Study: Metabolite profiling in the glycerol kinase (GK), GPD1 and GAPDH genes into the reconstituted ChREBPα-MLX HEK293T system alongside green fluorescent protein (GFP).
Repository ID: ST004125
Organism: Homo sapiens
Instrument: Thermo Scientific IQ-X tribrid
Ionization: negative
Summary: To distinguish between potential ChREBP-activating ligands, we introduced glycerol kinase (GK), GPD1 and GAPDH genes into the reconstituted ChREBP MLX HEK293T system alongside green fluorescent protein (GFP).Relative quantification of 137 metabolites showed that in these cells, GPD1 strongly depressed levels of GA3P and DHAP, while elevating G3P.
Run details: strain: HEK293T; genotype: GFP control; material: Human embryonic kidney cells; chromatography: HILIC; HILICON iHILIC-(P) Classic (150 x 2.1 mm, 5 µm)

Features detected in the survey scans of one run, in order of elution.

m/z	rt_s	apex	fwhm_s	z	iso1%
113.061	278	1.7e4	7	-	-
129.018	278	1.6e4	30	-	-
171.960	278	1.6e4	8	-	-
118.951	278	1.5e4	4	-	-
208.020	278	1.5e4	13	-	-
240.049	278	1.4e4	18	-	-
268.924	278	1.4e4	6	-	-
188.939	279	9.9e4	12	-	-
228.932	279	9.1e4	10	-	-
166.957	279	6.4e4	8	-	-
294.903	279	3.9e4	6	-	-
334.896	279	3.8e4	6	-	-
204.913	279	3.7e4	9	-	-
400.868	279	2.8e4	6	-	-
205.984	279	2.4e4	9	-	-
244.906	279	2.3e4	12	-	-
144.975	279	2.3e4	16	-	-
187.955	279	1.9e4	6	-	-
310.877	279	1.8e4	8	-	-
147.963	279	1.5e4	12	-	-
282.993	281	6.2e4	8	-	-
284.991	281	5.6e4	8	-	-
441.166	281	4.7e4	9	1	13
185.022	281	1.4e4	8	-	-
100.986	282	1.2e5	5	-	-
173.057	282	8.5e4	8	1	8
138.941	282	3.7e4	13	-	-
176.072	282	2.5e4	8	-	-
239.065	282	1.9e4	23	-	-
310.096	282	1.8e4	9	-	-
182.931	282	1.4e4	8	-	-
157.025	284	8.5e4	9	-	-
128.030	284	4.6e4	8	-	-
237.080	284	2.2e4	20	-	-
155.046	285	2.9e4	12	-	-
217.088	285	2.0e4	20	-	-
116.960	289	9.4e4	21	-	-
186.045	289	7.7e4	6	-	-
275.047	289	3.8e4	21	1	8
204.913	289	3.4e4	6	-	-
315.081	289	2.0e4	19	-	-
160.949	289	1.8e4	37	-	-
182.931	289	1.7e4	6	-	-
146.039	290	3.6e4	24	-	-
501.665	290	2.6e4	11	2	42
514.672	290	2.5e4	9	2	45
254.698	290	2.4e4	14	-	-
245.971	290	2.1e4	16	-	-
184.002	290	1.8e4	20	-	-
116.929	290	1.7e4	30	-	-
166.054	292	8.5e4	38	1	6
140.996	292	4.3e4	43	-	-
165.019	292	2.5e4	66	1	13
170.997	292	1.7e4	17	-	-
126.905	293	9.3e4	33	-	-
146.039	293	3.6e4	29	-	-
96.977	293	2.2e4	15	-	-
76.970	295	1.3e5	9	-	-
194.906	295	1.5e4	14	-	-
389.125	299	6.7e4	8	1	19
146.041	299	4.8e4	17	-	-
171.066	299	3.8e4	18	1	8
487.649	299	2.3e4	11	2	39
100.986	301	1.8e5	6	-	-
158.082	301	1.7e5	9	1	9
101.024	301	1.7e5	6	1	5
122.968	301	1.5e5	9	-	-
187.042	301	1.3e5	8	-	-
168.028	301	7.2e4	9	-	-
71.014	301	6.9e4	6	-	-
170.080	301	6.8e4	8	-	-
188.939	301	5.0e4	11	-	-
98.967	301	4.9e4	5	-	-
148.050	301	4.6e4	29	-	-
138.941	301	4.5e4	9	-	-
78.959	301	4.3e4	6	-	-
186.045	301	3.1e4	6	-	-
173.008	301	3.1e4	8	-	-
152.023	301	2.6e4	9	-	-
96.977	301	2.4e4	14	-	-
225.024	301	2.4e4	8	-	-
108.020	301	2.2e4	9	-	-
105.019	301	2.0e4	18	-	-
219.068	301	1.9e4	6	-	-
208.020	301	1.6e4	11	-	-
147.043	301	1.5e4	28	-	-
212.075	301	1.4e4	88	-	-
72.970	301	1.4e4	11	-	-
162.960	302	4.8e4	9	-	-
346.056	302	2.0e4	11	-	-
146.049	304	7.3e4	15	-	-
228.932	304	4.7e4	9	-	-
298.079	304	4.0e4	14	-	-
267.073	304	3.5e4	9	-	-
204.913	304	3.3e4	12	-	-
269.054	304	2.9e4	9	-	-
334.896	304	2.4e4	4	-	-
244.906	304	2.2e4	12	-	-
295.050	304	1.9e4	14	-	-
294.903	304	1.6e4	9	-	-
178.072	305	4.2e4	9	-	-
166.957	305	2.8e4	14	-	-
204.004	305	2.1e4	14	-	-
144.975	305	1.8e4	11	-	-
180.926	305	1.7e4	11	-	-
104.035	307	1.2e5	12	-	-
102.056	307	4.7e4	14	-	-
152.048	307	3.3e4	8	-	-
146.054	307	1.9e4	18	-	-
195.811	308	4.2e4	15	-	-
197.808	310	6.0e4	15	-	-
146.053	310	4.9e4	15	-	-
199.805	310	3.0e4	15	-	-
117.039	310	1.4e4	9	-	-
291.102	312	3.5e4	14	-	-
134.074	312	3.4e4	8	-	-
184.098	313	1.3e5	8	1	9
233.078	313	1.1e5	18	1	8
228.010	313	4.7e4	18	-	-
196.073	313	3.8e4	11	-	-
230.007	313	1.6e4	18	-	-
224.023	313	1.5e4	9	-	-
139.051	315	1.9e5	12	1	6
130.093	315	1.0e5	11	1	7
256.094	315	3.1e4	20	-	-
171.831	315	1.6e4	14	-	-
158.082	316	7.5e4	11	-	-
169.834	316	3.6e4	14	-	-
167.837	316	2.5e4	18	-	-
74.962	316	1.5e4	31	-	-
170.080	316	1.5e4	6	-	-
188.046	316	1.4e4	14	-	-
130.094	318	3.8e4	11	-	-
131.084	318	3.7e4	11	-	-
266.089	318	2.3e4	11	-	-
130.090	319	2.0e5	11	1	4
90.936	319	2.1e4	21	-	-
199.038	319	1.6e4	11	-	-
321.109	321	5.2e4	9	-	-
159.077	321	3.6e4	12	-	-
195.044	321	1.9e4	15	-	-
275.104	321	1.7e4	8	-	-
215.033	322	1.5e5	23	1	6
265.148	322	7.9e4	29	-	-
274.104	322	4.1e4	17	-	-
241.119	322	3.4e4	20	-	-
286.070	322	2.3e4	9	-	-
364.151	322	1.4e4	8	-	-
361.007	322	1.4e4	11	-	-
206.002	324	2.2e4	11	-	-
184.020	325	4.7e4	17	-	-
287.125	325	4.6e4	8	-	-
100.040	325	3.2e4	14	-	-
201.053	325	3.0e4	8	-	-
416.149	325	1.8e4	9	-	-
229.048	327	1.8e5	17	1	8
169.062	327	1.2e5	9	1	7
145.062	327	9.4e4	9	-	-
127.051	327	7.8e4	9	-	-
215.104	327	6.5e4	14	1	13
120.012	327	4.6e4	27	-	-
125.072	327	4.1e4	11	-	-
170.833	327	3.9e4	20	-	-
163.018	327	3.9e4	23	-	-
170.997	327	3.0e4	24	-	-
258.075	327	2.9e4	8	-	-
168.836	327	2.5e4	20	-	-
221.033	327	2.5e4	9	-	-
143.082	327	2.4e4	9	-	-
738.341	327	2.3e4	11	1	36
172.830	327	2.1e4	17	-	-
237.055	327	2.1e4	9	-	-
417.180	327	2.1e4	20	-	-
188.070	327	1.9e4	9	-	-
170.046	327	1.7e4	11	-	-
392.113	327	1.7e4	6	-	-
375.023	327	1.6e4	14	-	-
186.017	327	1.6e4	15	-	-
297.045	327	1.4e4	17	-	-
246.109	331	1.1e5	11	1	8
376.118	331	1.5e4	9	-	-
253.094	331	1.5e4	6	-	-
189.088	333	6.9e4	14	-	-
260.096	333	3.8e4	12	-	-
309.112	333	2.2e4	9	-	-
153.030	335	2.2e5	8	-	-
411.127	335	2.2e5	8	1	14
312.908	335	1.8e5	9	1	17
136.892	335	1.5e5	8	-	-
184.098	335	1.5e5	8	1	10
180.033	335	1.4e5	8	1	8
209.934	335	1.4e5	29	1	13
330.919	335	1.4e5	11	1	30
239.059	335	1.4e5	8	-	-
237.124	335	1.3e5	23	1	15
246.057	335	1.3e5	18	-	-
198.954	335	1.2e5	12	-	-
219.099	335	1.2e5	11	-	-
190.054	335	1.1e5	8	1	7
169.098	335	1.0e5	15	1	11
85.004	335	1.0e5	8	-	-
212.069	335	9.9e4	11	-	-
259.130	335	9.8e4	11	1	12
277.015	335	8.8e4	8	-	-
88.040	335	7.7e4	8	-	-
454.160	335	7.3e4	8	1	24
552.765	335	7.1e4	6	2	52
276.932	335	7.0e4	9	-	-
291.102	335	6.2e4	9	-	-
330.167	335	6.2e4	8	-	-
160.007	335	6.1e4	18	-	-
201.088	335	6.0e4	12	-	-
147.030	335	5.9e4	17	-	-
262.061	335	5.9e4	12	-	-
135.945	335	5.6e4	8	-	-
248.054	335	5.5e4	12	-	-
116.018	335	5.5e4	8	-	-
194.906	335	5.4e4	23	-	-
304.115	335	5.4e4	12	-	-
103.040	335	5.3e4	8	-	-
135.895	335	5.2e4	8	-	-
114.902	335	4.8e4	8	-	-
293.115	335	4.8e4	8	-	-
241.056	335	4.7e4	9	-	-
236.060	335	4.7e4	11	-	-
367.118	335	4.5e4	9	-	-
128.038	335	4.5e4	8	-	-
204.065	335	4.2e4	8	-	-
80.965	335	4.2e4	8	-	-
178.018	335	4.2e4	6	-	-
306.076	335	4.0e4	17	-	-
144.030	335	3.9e4	8	-	-
190.018	335	3.8e4	8	-	-
311.912	335	3.8e4	12	-	-
246.044	335	3.7e4	15	-	-
279.012	335	3.5e4	8	-	-
111.020	335	3.4e4	8	-	-
99.926	335	3.4e4	8	-	-
242.078	335	3.0e4	8	-	-
327.181	335	3.0e4	20	-	-
116.051	335	3.0e4	6	-	-
196.065	335	2.9e4	15	-	-
160.061	335	2.9e4	9	-	-
347.036	335	2.9e4	8	-	-
132.900	335	2.9e4	8	-	-
392.167	335	2.6e4	20	-	-
402.134	335	2.6e4	12	-	-
254.939	335	2.6e4	12	-	-
215.056	335	2.5e4	20	-	-
329.922	335	2.5e4	14	-	-
242.115	335	2.5e4	9	-	-
137.941	335	2.5e4	8	-	-
88.004	335	2.4e4	8	-	-
154.947	335	2.4e4	18	-	-
309.171	335	2.2e4	21	-	-
293.176	335	2.2e4	18	-	-
155.057	335	2.2e4	8	-	-
264.059	335	2.2e4	9	-	-
234.921	335	2.1e4	8	-	-
313.152	335	2.1e4	14	-	-
302.118	335	2.0e4	11	-	-
159.093	335	2.0e4	6	-	-
251.945	335	2.0e4	12	-	-
334.974	335	1.9e4	8	-	-
84.009	335	1.9e4	9	-	-
137.892	335	1.9e4	8	-	-
213.995	335	1.9e4	8	-	-
183.041	335	1.9e4	8	-	-
238.108	335	1.8e4	17	-	-
172.098	335	1.8e4	15	-	-
116.900	335	1.8e4	9	-	-
267.073	335	1.8e4	8	-	-
380.906	335	1.7e4	9	-	-
335.902	335	1.7e4	9	-	-
116.928	335	1.7e4	8	-	-
236.928	335	1.7e4	12	-	-
241.145	335	1.7e4	9	-	-
352.945	335	1.6e4	9	-	-
122.025	335	1.6e4	9	-	-
242.103	335	1.6e4	23	-	-
524.254	335	1.6e4	6	-	-
263.038	335	1.6e4	9	-	-
275.935	335	1.6e4	8	-	-
146.028	335	1.6e4	9	-	-
332.059	335	1.6e4	8	-	-
174.054	335	1.5e4	6	-	-
234.098	335	1.5e4	9	-	-
110.061	335	1.5e4	6	-	-
336.971	335	1.5e4	9	-	-
91.040	335	1.5e4	14	-	-
103.015	335	1.5e4	9	-	-
187.097	335	1.5e4	14	-	-
266.151	335	1.5e4	8	-	-
259.921	335	1.4e4	8	-	-
173.957	335	1.4e4	15	-	-
229.072	335	1.4e4	23	-	-
87.009	336	2.2e5	8	-	-
110.899	336	2.0e5	9	-	-
232.925	336	1.4e5	31	-	-
217.083	336	1.3e5	6	-	-
87.056	336	1.1e5	8	-	-
185.022	336	1.1e5	11	-	-
98.025	336	1.0e5	8	-	-
129.067	336	9.4e4	8	-	-
78.959	336	9.2e4	6	-	-
288.909	336	8.2e4	31	-	-
252.941	336	6.2e4	12	-	-
141.067	336	5.5e4	14	-	-
237.091	336	5.2e4	6	-	-
336.898	336	5.2e4	12	1	24
102.056	336	4.9e4	9	-	-
101.024	336	4.9e4	23	-	-
132.946	336	4.8e4	25	-	-
75.009	336	4.6e4	8	-	-
121.029	336	4.1e4	104	-	-
258.921	336	4.0e4	14	-	-
114.020	336	3.8e4	15	-	-
212.928	336	3.7e4	15	-	-
96.009	336	3.5e4	8	-	-
342.167	336	3.4e4	11	-	-
261.041	336	3.3e4	9	-	-
234.931	336	3.3e4	12	-	-
154.975	336	3.3e4	11	-	-
447.209	336	3.3e4	11	1	18
249.055	336	3.2e4	9	-	-
174.947	336	3.2e4	25	-	-
654.310	336	2.8e4	9	-	-
119.035	336	2.7e4	17	-	-
71.014	336	2.6e4	8	-	-
287.911	336	2.6e4	34	-	-
147.049	336	2.6e4	6	-	-
73.029	336	2.5e4	9	-	-
197.958	336	2.5e4	11	-	-
199.072	336	2.5e4	9	-	-
131.046	336	2.3e4	9	-	-
248.071	336	2.3e4	12	-	-
142.087	336	2.0e4	14	-	-
104.035	336	1.9e4	8	-	-
190.072	336	1.9e4	11	-	-
84.045	336	1.9e4	6	-	-
343.162	336	1.9e4	11	-	-
233.924	336	1.8e4	31	-	-
364.889	336	1.8e4	29	-	-
176.056	336	1.7e4	11	-	-
82.030	336	1.6e4	11	-	-
78.986	336	1.5e4	6	-	-
132.954	336	1.5e4	9	-	-
110.025	336	1.5e4	8	-	-
756.298	336	1.4e4	8	-	-
329.081	336	1.4e4	11	-	-
228.099	336	1.4e4	15	-	-
130.039	336	1.4e4	6	-	-
350.947	336	1.4e4	9	-	-
287.125	337	8.2e4	8	-	-
180.053	337	3.1e4	9	-	-
671.326	337	3.0e4	11	1	31
99.045	337	2.7e4	14	-	-
301.140	337	2.0e4	9	-	-
152.884	339	3.9e4	6	-	-
150.886	339	3.7e4	20	-	-
278.124	341	1.8e5	11	1	12
269.054	341	1.5e5	8	1	8
244.094	341	1.1e5	9	-	-
188.093	341	7.9e4	14	-	-
283.105	341	5.4e4	9	-	-
143.046	341	2.5e4	12	-	-
314.101	341	2.2e4	15	-	-
158.082	342	5.0e4	15	-	-
283.068	342	4.6e4	11	-	-
221.093	342	3.7e4	8	-	-
319.045	342	1.6e4	9	-	-
96.922	344	6.5e4	23	-	-
137.036	344	2.2e4	17	-	-
109.041	345	2.7e4	11	-	-
130.889	347	8.5e4	14	1	11
128.892	347	7.5e4	14	-	-
134.943	347	1.8e4	26	-	-
215.067	348	1.3e5	9	1	8
219.014	348	1.9e4	11	-	-
193.017	350	1.5e4	15	-	-
151.061	351	1.5e5	11	1	7
237.024	351	1.2e5	12	-	-
415.089	351	3.3e4	12	1	17
236.028	351	3.1e4	12	-	-
70.946	351	1.6e4	16	-	-
140.976	351	1.6e4	16	-	-
311.115	353	1.6e5	9	1	10
254.038	353	1.4e5	14	-	-
171.066	353	6.4e4	8	-	-
310.119	353	3.9e4	11	-	-
192.038	353	2.9e4	12	-	-
432.162	353	2.9e4	9	1	24
256.035	353	2.6e4	14	-	-
192.044	353	2.1e4	12	-	-
414.093	353	1.6e4	11	-	-
127.076	353	1.6e4	8	-	-
202.120	353	1.5e4	9	-	-
197.808	354	4.7e4	6	-	-
352.088	354	4.1e4	9	-	-
177.057	354	4.0e4	11	-	-
